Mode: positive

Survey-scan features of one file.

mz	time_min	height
529.264	11.60	1.1e1
489.263	11.61	3.1e1
186.972	11.62	3.5e1
182.980	11.62	3.2e1
115.970	11.62	2.0e1
113.019	11.62	1.7e1
102.093	11.62	1.4e1
356.154	11.63	1.0e1
145.956	11.64	1.5e1
633.186	11.64	1.4e1
508.298	11.64	1.2e1
653.235	11.64	1.0e1
507.274	11.64	4.0e1
111.989	11.64	1.3e1
334.251	11.64	1.2e1
366.381	11.66	1.6e1
354.273	11.67	3.5e1
533.350	11.68	1.4e1
568.255	11.69	1.9e1
223.990	11.69	1.2e1
139.991	11.69	4.2e1
599.332	11.69	9.1e0
580.302	11.71	2.6e1
243.892	11.71	1.2e1
523.287	11.72	2.4e1
143.962	11.73	3.0e1
651.223	11.73	1.5e1
353.173	11.73	1.2e1
115.969	11.74	3.2e1
454.300	11.74	2.2e1
158.966	11.75	4.7e1
100.510	11.75	4.1e1
335.167	11.75	1.8e1
494.327	11.75	1.1e1
113.967	11.77	5.3e1
128.954	11.77	2.3e1
366.376	11.78	1.9e1
130.969	11.79	1.9e1
520.341	11.80	1.2e1
101.074	11.80	1.2e1
140.963	11.80	1.0e1
241.885	11.81	2.2e1
114.970	11.82	1.1e1
110.020	11.83	3.8e1
184.994	11.83	2.6e1
112.521	11.83	1.4e1
100.014	11.83	1.3e1
223.992	11.83	9.6e0
117.962	11.86	1.3e1
113.016	11.86	2.0e1
140.998	11.86	2.0e1
128.956	11.87	2.1e1
489.265	11.88	4.4e1
471.245	11.88	1.7e1
616.475	11.89	2.4e1
478.299	11.89	1.6e1
165.994	11.89	1.5e1
201.012	11.89	1.0e1
336.271	11.90	4.4e1
113.964	11.90	3.6e1
182.986	11.90	2.1e1
101.073	11.90	1.4e1
367.374	11.91	1.1e1
101.508	11.91	9.3e0
184.992	11.91	3.1e1
572.443	11.92	4.8e1
159.974	11.92	1.0e1
511.399	11.93	3.3e1
542.423	11.93	2.6e1
243.893	11.93	1.4e1
486.143	11.94	1.5e1
496.342	11.95	3.8e1
115.966	11.95	2.7e1
489.157	11.95	1.4e1
512.409	11.96	3.2e1
498.405	11.97	5.7e1
485.387	11.97	5.3e1
322.295	11.97	3.2e1
261.227	11.97	2.9e1
467.360	11.98	3.6e1
455.387	11.98	2.9e1
471.250	11.98	1.3e1
102.093	11.98	1.3e1
101.511	11.98	1.1e1
352.311	11.99	4.2e1
394.343	11.99	1.5e1
416.307	11.99	1.2e1
352.306	12.00	4.3e1
140.999	12.00	2.7e1
533.382	12.02	2.3e1
112.520	12.02	1.9e1
487.163	12.02	1.4e1
403.306	12.02	1.3e1
139.993	12.04	4.4e1
145.957	12.04	1.4e1
577.395	12.04	1.0e1
184.987	12.05	3.2e1
459.338	12.05	2.4e1
572.442	12.06	3.7e1
128.956	12.06	2.0e1
158.004	12.06	1.3e1
393.330	12.08	3.9e1
402.289	12.08	4.5e1
489.345	12.08	3.4e1
112.517	12.09	2.4e1
277.184	12.10	6.0e1
313.243	12.10	4.9e1
182.975	12.10	2.6e1
367.332	12.10	1.9e1
394.351	12.11	3.4e1
158.968	12.12	3.8e1
576.412	12.12	2.2e1
436.292	12.12	2.1e1
297.146	12.12	1.9e1
441.367	12.13	5.0e1
371.282	12.13	5.0e1
381.347	12.13	4.2e1
518.331	12.13	1.3e1
411.357	12.13	3.6e1
115.965	12.13	2.5e1
261.232	12.13	1.5e1
416.302	12.13	1.4e1
415.312	12.14	5.8e1
113.019	12.14	1.9e1
337.294	12.14	1.9e1
145.960	12.14	1.2e1
579.302	12.15	3.8e1
130.966	12.15	1.3e1
416.324	12.16	1.4e1
137.968	12.16	1.0e1
101.507	12.16	9.1e0
139.990	12.17	4.4e1
576.407	12.17	1.3e1
111.982	12.17	1.0e1
350.319	12.18	3.6e1
263.240	12.18	1.0e1
433.239	12.19	3.7e1
488.360	12.19	2.6e1
499.352	12.19	1.4e1
481.324	12.19	9.2e0
305.270	12.19	2.2e1
444.337	12.19	2.1e1
415.225	12.19	1.9e1
295.233	12.19	1.8e1
102.095	12.19	9.8e0
335.262	12.20	4.5e1
405.266	12.20	1.2e1
532.380	12.21	1.8e1
576.424	12.23	1.7e1
186.956	12.23	1.6e1
394.351	12.24	3.0e1
424.365	12.24	1.5e1
597.312	12.26	1.6e1
143.962	12.27	3.6e1
184.987	12.28	3.7e1
201.002	12.28	1.4e1
405.262	12.28	1.0e1
410.360	12.29	1.8e1
144.989	12.29	1.4e1
113.967	12.30	4.8e1
128.958	12.30	1.9e1
277.216	12.30	2.1e1
165.990	12.31	1.5e1
524.366	12.31	1.5e1
142.994	12.31	1.4e1
117.957	12.32	1.8e1
394.348	12.32	1.6e1
128.952	12.32	1.5e1
335.262	12.34	3.8e1
158.008	12.35	1.2e1
335.269	12.37	5.3e1
143.959	12.37	3.5e1
305.282	12.38	9.2e0
139.993	12.39	5.1e1
112.521	12.39	2.3e1
117.965	12.39	1.2e1
154.964	12.41	1.2e1
182.972	12.43	2.8e1
112.965	12.44	9.5e0
243.892	12.46	2.0e1
100.010	12.46	1.6e1
241.892	12.46	2.6e1
473.353	12.46	1.4e1
110.018	12.47	3.4e1
113.018	12.47	2.3e1
223.994	12.47	1.7e1
101.968	12.47	1.0e1
145.959	12.48	1.7e1
557.446	12.48	1.0e1
115.967	12.50	3.0e1
523.363	12.51	4.8e1
256.920	12.51	9.5e0
158.966	12.52	3.1e1
128.952	12.52	1.9e1
101.070	12.52	1.9e1
142.991	12.52	1.8e1
243.888	12.52	1.5e1
158.010	12.52	1.3e1
512.422	12.52	4.2e1
149.025	12.52	3.8e1
